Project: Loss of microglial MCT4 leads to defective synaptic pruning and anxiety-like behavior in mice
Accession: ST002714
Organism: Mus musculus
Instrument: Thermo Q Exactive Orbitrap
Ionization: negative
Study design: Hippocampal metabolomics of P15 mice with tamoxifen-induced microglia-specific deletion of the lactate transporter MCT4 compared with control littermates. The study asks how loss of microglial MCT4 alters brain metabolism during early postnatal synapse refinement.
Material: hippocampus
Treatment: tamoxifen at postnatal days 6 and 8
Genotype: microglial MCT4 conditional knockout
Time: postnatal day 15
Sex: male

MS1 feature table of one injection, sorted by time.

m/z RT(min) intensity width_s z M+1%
391.262 2.70 1.7e4 2 - -
116.971 2.71 5.8e3 18 - -
119.945 2.71 5.3e3 8 - -
125.023 2.71 4.5e3 6 - -
299.149 2.71 4.4e3 3 - -
99.007 2.71 4.4e3 12 - -
540.330 2.71 2.4e4 13 - -
530.301 2.71 2.2e4 11 1 25
555.349 2.71 9.6e3 11 - -
776.544 2.71 7.4e3 16 - -
125.899 2.71 7.2e3 9 - -
802.559 2.71 6.3e3 8 - -
363.249 2.71 4.8e3 9 - -
554.287 2.71 4.8e3 3 - -
397.254 2.71 3.0e3 5 - -
127.000 2.72 2.5e4 13 - -
94.924 2.72 1.7e4 6 - -
130.956 2.72 1.6e4 11 - -
116.924 2.72 9.2e3 5 - -
132.953 2.72 7.5e3 5 - -
226.996 2.72 5.8e3 12 - -
389.350 2.72 5.2e3 9 - -
389.253 2.72 4.7e3 8 - -
78.917 2.72 4.0e3 4 - -
187.097 2.72 3.6e3 11 - -
93.008 2.73 6.2e4 2 - -
108.019 2.73 5.5e4 2 - -
120.019 2.73 5.0e4 3 - -
141.019 2.73 4.7e4 3 - -
99.018 2.73 4.0e4 4 - -
124.014 2.73 3.9e4 3 - -
116.024 2.73 3.9e4 2 - -
117.019 2.73 3.6e4 2 - -
104.024 2.73 3.0e4 2 - -
118.003 2.73 3.0e4 2 - -
69.008 2.73 2.9e4 2 - -
159.030 2.73 2.6e4 2 - -
107.024 2.73 2.5e4 3 - -
100.998 2.73 2.4e4 2 - -
132.019 2.73 2.4e4 2 - -
571.512 2.73 2.0e4 3 - -
97.003 2.73 2.0e4 2 - -
155.035 2.73 2.0e4 2 - -
66.008 2.73 1.8e4 3 - -
133.014 2.73 1.8e4 3 - -
119.024 2.73 1.7e4 3 - -
65.997 2.73 1.7e4 3 - -
367.244 2.73 1.3e4 4 - -
142.040 2.73 1.2e4 3 - -
119.035 2.73 1.1e4 4 - -
133.998 2.73 1.1e4 2 - -
163.025 2.73 9.1e3 3 - -
191.056 2.73 5.8e3 3 - -
176.057 2.73 5.5e3 4 - -
443.257 2.73 5.5e3 18 - -
816.574 2.73 5.3e3 17 - -
442.265 2.73 5.1e3 5 - -
766.511 2.73 4.6e3 9 - -
761.581 2.73 4.6e3 12 - -
313.165 2.73 4.3e3 8 - -
481.301 2.73 4.2e3 6 - -
154.946 2.73 3.8e3 8 - -
513.236 2.73 3.7e3 7 - -
329.160 2.73 3.6e3 6 - -
317.124 2.73 3.5e3 3 - -
114.018 2.73 3.5e3 3 - -
365.247 2.74 3.4e4 3 - -
375.274 2.74 3.2e4 3 - -
635.543 2.74 2.2e4 2 - -
116.932 2.74 7.7e3 4 - -
102.955 2.74 7.4e3 12 - -
160.934 2.74 6.6e3 19 - -
378.303 2.74 5.3e3 9 - -
287.113 2.74 4.6e3 10 - -
208.934 2.74 4.1e3 4 - -
113.034 2.74 3.2e3 7 - -
135.893 2.75 7.4e4 7 - -
132.899 2.75 3.7e4 7 - -
137.890 2.75 2.5e4 7 - -
797.533 2.75 1.6e4 4 1 52
216.853 2.75 1.2e4 7 - -
766.542 2.75 1.1e4 16 - -
536.380 2.75 1.1e4 7 - -
790.560 2.75 9.1e3 17 - -
844.605 2.75 7.3e3 9 1 59
532.298 2.75 7.2e3 9 - -
742.538 2.75 6.9e3 22 - -
541.334 2.75 6.9e3 13 - -
273.134 2.75 6.5e3 33 - -
390.338 2.75 6.3e3 7 - -
73.028 2.75 5.6e3 45 - -
830.590 2.75 5.0e3 13 - -
122.974 2.75 4.4e3 6 - -
369.268 2.75 4.4e3 8 - -
363.184 2.75 4.3e3 5 - -
221.081 2.75 4.2e3 15 - -
155.978 2.75 3.6e3 7 - -
217.108 2.76 3.0e3 4 - -
415.306 2.77 1.3e4 2 - -
267.233 2.78 4.8e4 5 1 19
